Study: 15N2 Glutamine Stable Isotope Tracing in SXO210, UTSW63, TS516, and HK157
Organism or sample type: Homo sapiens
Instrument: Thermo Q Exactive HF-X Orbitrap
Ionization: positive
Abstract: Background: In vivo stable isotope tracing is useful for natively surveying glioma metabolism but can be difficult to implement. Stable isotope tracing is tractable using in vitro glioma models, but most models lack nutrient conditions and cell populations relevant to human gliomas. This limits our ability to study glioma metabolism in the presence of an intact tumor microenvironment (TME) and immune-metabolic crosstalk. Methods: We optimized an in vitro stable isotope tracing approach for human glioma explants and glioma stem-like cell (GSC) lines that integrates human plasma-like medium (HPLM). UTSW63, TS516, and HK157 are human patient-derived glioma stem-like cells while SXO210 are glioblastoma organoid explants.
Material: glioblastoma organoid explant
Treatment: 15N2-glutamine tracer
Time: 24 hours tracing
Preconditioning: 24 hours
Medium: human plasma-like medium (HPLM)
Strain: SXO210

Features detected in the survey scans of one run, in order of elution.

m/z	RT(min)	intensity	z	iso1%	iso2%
248.169	3.72	3.7e5	-	-	-
499.155	3.72	1.5e5	-	-	-
225.260	3.74	3.5e5	-	-	-
526.312	3.74	1.9e5	-	-	-
355.062	3.74	1.8e5	-	-	-
815.561	3.74	1.8e5	1	58	-
219.610	3.74	1.1e5	-	-	-
138.066	3.74	9.7e4	-	-	-
491.193	3.74	8.6e4	-	-	-
113.308	3.74	6.8e4	-	-	-
227.130	3.76	6.4e5	-	-	-
227.187	3.76	3.8e5	2	28	-
228.123	3.76	3.4e5	-	-	-
227.134	3.76	2.2e5	-	-	-
788.541	3.76	2.0e5	-	-	-
227.095	3.76	1.3e5	-	-	-
374.325	3.76	1.2e5	-	-	-
239.138	3.76	1.2e5	-	-	-
583.322	3.76	9.8e4	-	-	-
214.154	3.76	9.6e4	-	-	-
200.164	3.76	9.1e4	-	-	-
373.097	3.76	8.3e4	-	-	-
602.445	3.76	8.0e4	-	-	-
297.159	3.76	6.9e4	-	-	-
262.200	3.78	4.1e5	-	-	-
459.163	3.78	2.0e5	-	-	-
422.182	3.78	1.3e5	-	-	-
227.144	3.78	1.1e5	-	-	-
170.096	3.78	8.0e4	-	-	-
556.440	3.78	6.8e4	-	-	-
469.232	3.80	3.2e5	1	32	-
198.594	3.80	1.7e5	-	-	-
231.022	3.80	1.5e5	-	-	-
144.065	3.80	1.4e5	-	-	-
664.325	3.80	1.4e5	-	-	-
344.205	3.80	1.0e5	-	-	-
485.386	3.80	8.2e4	-	-	-
251.053	3.80	8.1e4	-	-	-
74.061	3.80	7.9e4	-	-	-
221.671	3.80	6.6e4	-	-	-
